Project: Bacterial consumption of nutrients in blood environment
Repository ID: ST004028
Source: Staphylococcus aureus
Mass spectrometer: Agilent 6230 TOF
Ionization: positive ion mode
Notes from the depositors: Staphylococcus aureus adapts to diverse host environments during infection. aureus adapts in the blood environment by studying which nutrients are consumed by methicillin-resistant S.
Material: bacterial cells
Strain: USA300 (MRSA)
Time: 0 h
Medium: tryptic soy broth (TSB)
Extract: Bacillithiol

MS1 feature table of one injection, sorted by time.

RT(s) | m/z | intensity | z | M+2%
1233 | 189.059 | 9.2e3 | - | -
1233 | 224.103 | 9.0e3 | - | -
1235 | 248.078 | 1.4e4 | - | -
1235 | 305.119 | 8.9e3 | - | -
1235 | 250.176 | 7.8e3 | - | -
1235 | 147.004 | 6.9e3 | - | -
1236 | 277.115 | 1.3e4 | - | -
1236 | 254.120 | 9.9e3 | - | -
1236 | 369.989 | 6.9e3 | - | -
1237 | 276.080 | 2.0e4 | - | -
1237 | 235.105 | 1.8e4 | - | -
1237 | 219.050 | 1.2e4 | - | -
1237 | 273.083 | 1.0e4 | - | -
1238 | 302.972 | 1.1e4 | - | -
1238 | 399.247 | 9.1e3 | - | -
1238 | 175.042 | 8.2e3 | - | -
1238 | 266.116 | 7.7e3 | - | -
1238 | 283.023 | 6.9e3 | - | -
1238 | 295.024 | 6.9e3 | - | -
1239 | 337.048 | 1.2e4 | - | -
1239 | 216.082 | 1.0e4 | - | -
1240 | 196.096 | 1.5e4 | - | -
1240 | 321.022 | 7.2e3 | - | -
1240 | 172.129 | 7.1e3 | - | -
1241 | 209.184 | 9.5e3 | - | -
1242 | 234.108 | 1.5e4 | - | -
1243 | 80.046 | 3.0e4 | - | -
1243 | 278.214 | 2.3e4 | - | -
1243 | 264.116 | 9.7e3 | - | -
1245 | 158.997 | 1.5e4 | - | -
1245 | 236.096 | 1.2e4 | - | -
1245 | 254.125 | 1.0e4 | - | -
1245 | 325.164 | 9.9e3 | - | -
1245 | 287.092 | 9.6e3 | - | -
1246 | 287.095 | 1.1e4 | - | -
1246 | 192.078 | 1.1e4 | - | -
1247 | 228.084 | 2.8e4 | - | -
1247 | 76.038 | 1.9e4 | - | -
1247 | 147.000 | 8.6e3 | - | -
1247 | 362.981 | 7.9e3 | - | -
1248 | 246.063 | 2.6e4 | - | -
1248 | 314.023 | 1.5e4 | - | -
1248 | 216.087 | 9.5e3 | - | -
1249 | 154.073 | 7.8e3 | - | -
1250 | 322.185 | 2.0e4 | - | -
1250 | 345.013 | 7.8e3 | - | -
1252 | 215.117 | 2.6e4 | - | -
1252 | 233.072 | 2.2e4 | - | -
1252 | 210.099 | 2.0e4 | - | -
1252 | 147.005 | 7.5e3 | - | -
1253 | 108.105 | 1.1e4 | - | -
1254 | 132.083 | 1.9e4 | - | -
1254 | 362.980 | 8.2e3 | - | -
1255 | 127.069 | 3.2e4 | - | -
1256 | 142.069 | 1.0e4 | - | -
1256 | 316.977 | 8.3e3 | - | -
1257 | 241.095 | 3.5e4 | - | -
1257 | 213.111 | 1.6e4 | - | -
1257 | 170.075 | 1.4e4 | - | -
1257 | 179.540 | 1.2e4 | - | -
1257 | 172.088 | 1.1e4 | - | -
1257 | 295.024 | 8.0e3 | - | -
1258 | 297.157 | 1.4e4 | - | -
1258 | 232.151 | 1.1e4 | - | -
1258 | 337.165 | 7.1e3 | - | -
1259 | 246.124 | 1.6e4 | - | -
1259 | 219.138 | 9.5e3 | - | -
1259 | 266.113 | 8.0e3 | - | -
1259 | 524.381 | 6.9e3 | - | -
1260 | 263.090 | 2.4e4 | - | -
1260 | 175.035 | 9.1e3 | - | -
1260 | 151.126 | 7.7e3 | - | -
1261 | 232.103 | 1.7e4 | - | -
1261 | 192.075 | 1.2e4 | - | -
1261 | 325.159 | 9.2e3 | - | -
1262 | 295.207 | 2.5e4 | - | -
1262 | 297.161 | 1.4e4 | - | -
1262 | 237.222 | 7.6e3 | - | -
1263 | 293.140 | 2.8e4 | - | -
1263 | 322.190 | 1.9e4 | - | -
1263 | 278.214 | 1.9e4 | - | -
1263 | 302.968 | 1.1e4 | - | -
1263 | 297.030 | 8.1e3 | - | -
1264 | 273.088 | 1.1e4 | - | -
1264 | 253.985 | 7.7e3 | - | -
1265 | 279.128 | 1.5e4 | - | -
1265 | 200.053 | 1.3e4 | - | -
1265 | 276.215 | 7.6e3 | - | -
1265 | 381.209 | 7.5e3 | - | -
1266 | 314.021 | 1.7e4 | - | -
1267 | 300.019 | 1.2e4 | - | -
1267 | 307.131 | 1.1e4 | - | -
1267 | 288.114 | 8.9e3 | - | -
1267 | 351.183 | 7.2e3 | - | -
1268 | 280.157 | 1.2e4 | - | -
1268 | 369.189 | 7.0e3 | - | -
1269 | 235.108 | 1.5e4 | - | -
1269 | 199.093 | 1.2e4 | - | -
1269 | 266.115 | 7.5e3 | - | -
1270 | 115.081 | 1.2e4 | - | -
1270 | 219.052 | 1.2e4 | - | -
1270 | 305.118 | 1.0e4 | - | -
1271 | 147.000 | 8.0e3 | - | -
1272 | 323.162 | 1.1e4 | - | -
1272 | 209.184 | 8.6e3 | - | -
1272 | 381.212 | 8.4e3 | - | -
1273 | 248.084 | 1.5e4 | - | -
1274 | 192.077 | 1.2e4 | - | -
1274 | 67.522 | 8.4e3 | - | -
1275 | 285.118 | 1.6e4 | - | -
1275 | 297.156 | 1.3e4 | - | -
1275 | 200.050 | 1.3e4 | - | -
1277 | 252.988 | 9.6e3 | - | -
1277 | 224.103 | 8.4e3 | - | -
1278 | 279.213 | 7.3e3 | - | -
1279 | 218.147 | 9.0e3 | - | -
1279 | 319.140 | 7.7e3 | - | -
1279 | 273.164 | 7.6e3 | - | -
1279 | 297.028 | 7.6e3 | - | -
1279 | 292.147 | 6.9e3 | - | -
1280 | 182.091 | 1.7e4 | - | -
1280 | 323.159 | 1.2e4 | - | -
1280 | 352.958 | 9.6e3 | - | -
1280 | 321.025 | 8.2e3 | - | -
1281 | 272.966 | 9.3e3 | - | -
1284 | 273.082 | 1.0e4 | - | -
1284 | 329.162 | 9.2e3 | - | -
1284 | 362.978 | 8.5e3 | - | -
1285 | 113.050 | 1.1e4 | - | -
1285 | 252.990 | 8.8e3 | - | -
1285 | 288.108 | 7.9e3 | - | -
1286 | 262.063 | 3.3e4 | - | -
1286 | 327.150 | 1.4e4 | - | -
1286 | 307.126 | 1.2e4 | - | -
1286 | 297.035 | 8.1e3 | - | -
1286 | 150.570 | 8.1e3 | - | -
1286 | 369.064 | 7.0e3 | - | -
1287 | 171.088 | 2.1e4 | - | -
1287 | 218.035 | 1.9e4 | - | -
1287 | 234.110 | 1.5e4 | - | -
1287 | 142.069 | 1.2e4 | - | -
1287 | 175.039 | 9.3e3 | - | -
1287 | 224.106 | 8.8e3 | - | -
1287 | 199.126 | 8.7e3 | - | -
1288 | 276.990 | 9.0e3 | - | -
1289 | 200.051 | 1.3e4 | - | -
1289 | 250.177 | 7.2e3 | - | -
1290 | 125.551 | 7.0e3 | - | -
1291 | 297.160 | 1.4e4 | - | -
1291 | 291.109 | 1.1e4 | - | -
1291 | 57.069 | 7.9e3 | - | -
1292 | 270.116 | 1.4e4 | - | -
1292 | 216.084 | 9.8e3 | - | -
1293 | 228.089 | 2.9e4 | - | -
1293 | 285.115 | 1.5e4 | - | -
1293 | 199.085 | 1.3e4 | - | -
1293 | 323.157 | 1.1e4 | - | -
1294 | 171.085 | 1.9e4 | - | -
1294 | 280.161 | 1.2e4 | - | -
1295 | 322.185 | 1.9e4 | - | -
1295 | 296.159 | 1.2e4 | - | -
1295 | 273.086 | 1.1e4 | - | -
1295 | 121.554 | 9.1e3 | - | -
1296 | 314.021 | 1.5e4 | - | -
1296 | 199.092 | 1.2e4 | - | -
1297 | 278.199 | 2.1e4 | - | -
1297 | 229.119 | 2.0e4 | - | -
1298 | 113.050 | 1.0e4 | - | -
1298 | 321.030 | 8.6e3 | - | -
1299 | 80.046 | 3.2e4 | - | -
1299 | 307.130 | 1.2e4 | - | -
1300 | 235.107 | 1.6e4 | - | -
1302 | 115.080 | 1.3e4 | - | -
1302 | 295.020 | 7.4e3 | - | -
1303 | 200.007 | 1.9e4 | - | -
1303 | 276.080 | 1.9e4 | - | -
1304 | 262.058 | 3.2e4 | - | -
1304 | 219.138 | 8.7e3 | - | -
1304 | 258.170 | 6.9e3 | - | -
1305 | 312.020 | 1.2e4 | - | -
1305 | 266.113 | 8.0e3 | - | -
1305 | 248.151 | 6.9e3 | - | -
1306 | 228.089 | 2.9e4 | - | -
1306 | 254.124 | 9.6e3 | - | -
1306 | 147.001 | 8.0e3 | - | -
1307 | 312.017 | 1.1e4 | - | -
1307 | 280.155 | 1.1e4 | - | -
1307 | 399.245 | 9.8e3 | - | -
1307 | 524.380 | 7.0e3 | - | -
1308 | 205.054 | 1.7e4 | - | -
1308 | 300.022 | 1.1e4 | - | -
1308 | 104.063 | 8.7e3 | - | -
1308 | 381.211 | 8.4e3 | - | -
1309 | 234.110 | 1.5e4 | - | -
1309 | 277.128 | 1.4e4 | - | -
1309 | 297.031 | 7.7e3 | - | -
1310 | 240.127 | 1.1e4 | - | -
1310 | 209.186 | 9.3e3 | - | -
1310 | 212.105 | 8.9e3 | - | -
1311 | 246.064 | 2.7e4 | - | -
1311 | 246.128 | 1.5e4 | - | -
1311 | 218.150 | 8.5e3 | - | -
1312 | 199.088 | 1.4e4 | - | -
1312 | 307.126 | 1.2e4 | - | -
1312 | 315.030 | 1.2e4 | - | -
1312 | 303.095 | 1.1e4 | - | -
1313 | 279.130 | 1.6e4 | - | -
1313 | 192.072 | 1.2e4 | - | -
1313 | 150.124 | 1.1e4 | - | -
1313 | 151.126 | 7.8e3 | - | -
1314 | 236.096 | 1.1e4 | - | -
1315 | 127.069 | 3.1e4 | - | -
1315 | 281.140 | 1.5e4 | - | -
1315 | 297.159 | 1.4e4 | - | -
1315 | 327.151 | 1.3e4 | - | -
1315 | 323.162 | 1.2e4 | - | -
1316 | 305.120 | 9.6e3 | - | -
1316 | 175.043 | 9.1e3 | - | -
1316 | 189.060 | 8.1e3 | - | -
1316 | 292.147 | 6.9e3 | - | -
1317 | 337.054 | 1.3e4 | - | -
1317 | 273.088 | 1.1e4 | - | -
1317 | 250.176 | 7.3e3 | - | -
1318 | 216.084 | 9.8e3 | - | -
1318 | 77.508 | 8.6e3 | - | -
1318 | 412.966 | 6.9e3 | - | -
1319 | 288.107 | 7.9e3 | - | -
1319 | 145.007 | 7.3e3 | - | -
1320 | 322.191 | 1.9e4 | - | -
1320 | 321.139 | 7.7e3 | - | -
1320 | 224.105 | 7.7e3 | - | -
1321 | 127.069 | 3.2e4 | - | -
1321 | 283.114 | 1.9e4 | - | -
1321 | 192.076 | 1.2e4 | - | -
1321 | 280.162 | 1.1e4 | - | -
1322 | 205.057 | 1.7e4 | - | -
1322 | 234.111 | 1.4e4 | - | -
1322 | 300.021 | 1.1e4 | - | -
1323 | 236.098 | 1.2e4 | - | -
1324 | 76.039 | 1.9e4 | - | -
1324 | 369.190 | 7.1e3 | - | -
1324 | 295.022 | 6.9e3 | - | -
1325 | 327.152 | 1.6e4 | - | -
1325 | 248.079 | 1.4e4 | - | -
1325 | 280.153 | 1.1e4 | - | -
1325 | 248.150 | 7.7e3 | - | -
1326 | 266.120 | 7.8e3 | - | -
1327 | 182.093 | 1.7e4 | - | -
1327 | 235.111 | 1.7e4 | - | -
1327 | 232.102 | 1.6e4 | - | -
1328 | 170.074 | 1.6e4 | - | -
1328 | 279.134 | 1.5e4 | - | -
1328 | 273.083 | 1.0e4 | - | -
1329 | 171.088 | 2.2e4 | - | -
1329 | 262.099 | 1.9e4 | - | -
1329 | 246.124 | 1.5e4 | - | -
1329 | 288.110 | 9.1e3 | - | -
1330 | 200.054 | 1.3e4 | - | -
1330 | 307.130 | 1.2e4 | - | -
1330 | 189.064 | 8.2e3 | - | -
1331 | 210.100 | 2.3e4 | - | -
1331 | 199.126 | 8.1e3 | - | -
1331 | 147.001 | 7.8e3 | - | -
1332 | 287.094 | 1.1e4 | - | -
1332 | 216.084 | 9.7e3 | - | -
1332 | 206.986 | 9.6e3 | - | -
1332 | 325.037 | 7.6e3 | - | -
1333 | 228.091 | 2.9e4 | - | -
1333 | 142.067 | 1.1e4 | - | -
1334 | 196.094 | 1.3e4 | - | -
1335 | 248.083 | 1.4e4 | - | -
1336 | 241.095 | 3.5e4 | - | -
1336 | 280.160 | 1.1e4 | - | -
1336 | 319.141 | 8.8e3 | - | -
1336 | 218.147 | 8.5e3 | - | -
1337 | 279.130 | 1.7e4 | - | -
1337 | 303.093 | 1.1e4 | - | -
1337 | 321.024 | 8.2e3 | - | -
1337 | 280.263 | 7.3e3 | - | -
1338 | 228.094 | 3.2e4 | - | -
1339 | 339.167 | 8.6e3 | - | -
1340 | 278.214 | 1.9e4 | - | -
1340 | 285.117 | 1.6e4 | - | -
1340 | 189.059 | 8.5e3 | - | -
1341 | 192.068 | 1.2e4 | - | -
1341 | 236.097 | 1.1e4 | - | -
1341 | 216.087 | 9.4e3 | - | -
1341 | 121.555 | 8.9e3 | - | -
1341 | 362.977 | 8.4e3 | - | -
1341 | 192.119 | 7.4e3 | - | -
1341 | 147.004 | 7.3e3 | - | -
1341 | 185.599 | 7.2e3 | - | -
1342 | 278.200 | 2.0e4 | - | -
1342 | 224.105 | 8.8e3 | - | -
1342 | 254.128 | 8.8e3 | - | -
1343 | 315.163 | 6.9e3 | - | -
1344 | 233.074 | 2.0e4 | - | -
1345 | 266.117 | 7.5e3 | - | -
1346 | 273.079 | 1.1e4 | - | -
1346 | 212.104 | 1.0e4 | - | -
1346 | 252.990 | 8.9e3 | - | -
1347 | 56.976 | 1.8e4 | - | -
1348 | 281.142 | 1.5e4 | - | -
1349 | 115.080 | 1.3e4 | - | -
1349 | 291.110 | 1.1e4 | - | -
1349 | 399.243 | 9.2e3 | - | -
1349 | 381.210 | 8.4e3 | - | -
1350 | 279.133 | 1.7e4 | - | -
1350 | 199.093 | 1.2e4 | - | -
1350 | 159.080 | 7.1e3 | - | -
1351 | 297.160 | 1.5e4 | - | -
1351 | 337.054 | 1.3e4 | - | -
1352 | 280.159 | 1.2e4 | - | -
1352 | 264.117 | 9.8e3 | - | -
1352 | 263.177 | 7.2e3 | - | -
1353 | 322.188 | 2.0e4 | - | -
1353 | 300.020 | 1.0e4 | - | -
1353 | 219.138 | 9.1e3 | - | -
1353 | 258.171 | 7.4e3 | - | -
1353 | 279.212 | 7.2e3 | - | -
1355 | 132.085 | 1.9e4 | - | -
1355 | 248.077 | 1.3e4 | - | -
1355 | 294.012 | 9.8e3 | - | -
1355 | 248.150 | 7.7e3 | - | -
1355 | 292.144 | 7.0e3 | - | -
1357 | 263.092 | 2.4e4 | - | -
1357 | 233.079 | 1.9e4 | - | -
1357 | 234.109 | 1.3e4 | - | -
1357 | 273.089 | 1.1e4 | - | -
1358 | 151.126 | 8.3e3 | - | -
1358 | 266.111 | 8.2e3 | - | -
1358 | 297.029 | 7.2e3 | - | -
1358 | 369.207 | 7.2e3 | - | -
1359 | 159.001 | 1.5e4 | - | -
1359 | 200.049 | 1.3e4 | - | -
1359 | 272.966 | 9.6e3 | - | -
1359 | 321.140 | 7.2e3 | - | -
1360 | 293.139 | 3.2e4 | - | -
1360 | 323.161 | 1.1e4 | - | -
1360 | 287.091 | 1.0e4 | - | -
1362 | 127.069 | 3.3e4 | - | -
1363 | 192.069 | 1.1e4 | - | -
1363 | 212.105 | 9.9e3 | - | -
1363 | 256.109 | 7.5e3 | - | -
1364 | 302.969 | 1.2e4 | - | -
1364 | 362.983 | 7.1e3 | - | -
1365 | 369.192 | 7.3e3 | - | -
1366 | 235.120 | 1.9e4 | - | -
1366 | 205.060 | 1.6e4 | - | -
1366 | 248.081 | 1.4e4 | - | -
1366 | 240.125 | 1.1e4 | - | -
1366 | 199.086 | 1.1e4 | - | -
1366 | 254.124 | 9.8e3 | - | -
1366 | 219.102 | 7.5e3 | - | -
1369 | 262.065 | 2.9e4 | - | -
1369 | 176.042 | 1.3e4 | - | -
1370 | 241.096 | 3.3e4 | - | -
1370 | 232.102 | 1.6e4 | - | -
1370 | 230.173 | 8.4e3 | - | -
1370 | 412.963 | 6.9e3 | - | -
1372 | 228.094 | 2.9e4 | - | -
1372 | 322.190 | 1.8e4 | - | -
1372 | 277.133 | 1.5e4 | - | -
1372 | 240.128 | 1.0e4 | - | -
1373 | 280.159 | 1.1e4 | - | -
1374 | 278.193 | 1.7e4 | - | -
1374 | 205.056 | 1.7e4 | - | -
1375 | 248.078 | 1.4e4 | - | -
1376 | 192.072 | 1.2e4 | - | -
1376 | 147.002 | 9.0e3 | - | -
1377 | 279.134 | 1.7e4 | - | -
1377 | 158.012 | 6.9e3 | - | -
1378 | 281.145 | 1.5e4 | - | -
1378 | 292.146 | 7.6e3 | - | -
1379 | 352.956 | 9.4e3 | - | -
1379 | 266.117 | 8.3e3 | - | -
1379 | 248.152 | 7.9e3 | - | -
1380 | 280.163 | 1.1e4 | - | -
1380 | 316.977 | 8.4e3 | - | -
1380 | 218.148 | 8.3e3 | - | -
1380 | 276.214 | 7.3e3 | - | -
1381 | 314.017 | 1.4e4 | - | -
1381 | 323.163 | 1.1e4 | - | -
1381 | 578.391 | 7.0e3 | - | -
1382 | 233.075 | 2.1e4 | - | -
1382 | 262.099 | 1.8e4 | - | -
1382 | 199.085 | 1.1e4 | - | -
1382 | 232.151 | 1.0e4 | - | -
1383 | 200.054 | 1.3e4 | - | -
1383 | 399.248 | 8.3e3 | - | -
1384 | 305.119 | 1.0e4 | - | -
1385 | 132.082 | 2.1e4 | - | -
1385 | 246.129 | 1.4e4 | - | -
1385 | 280.154 | 1.2e4 | - | -
1385 | 104.060 | 1.2e4 | - | -
1385 | 133.559 | 8.0e3 | - | -
1387 | 158.998 | 1.4e4 | - | -
1387 | 362.978 | 8.8e3 | - | -
1388 | 233.078 | 1.9e4 | - | -
1388 | 232.102 | 1.7e4 | - | -
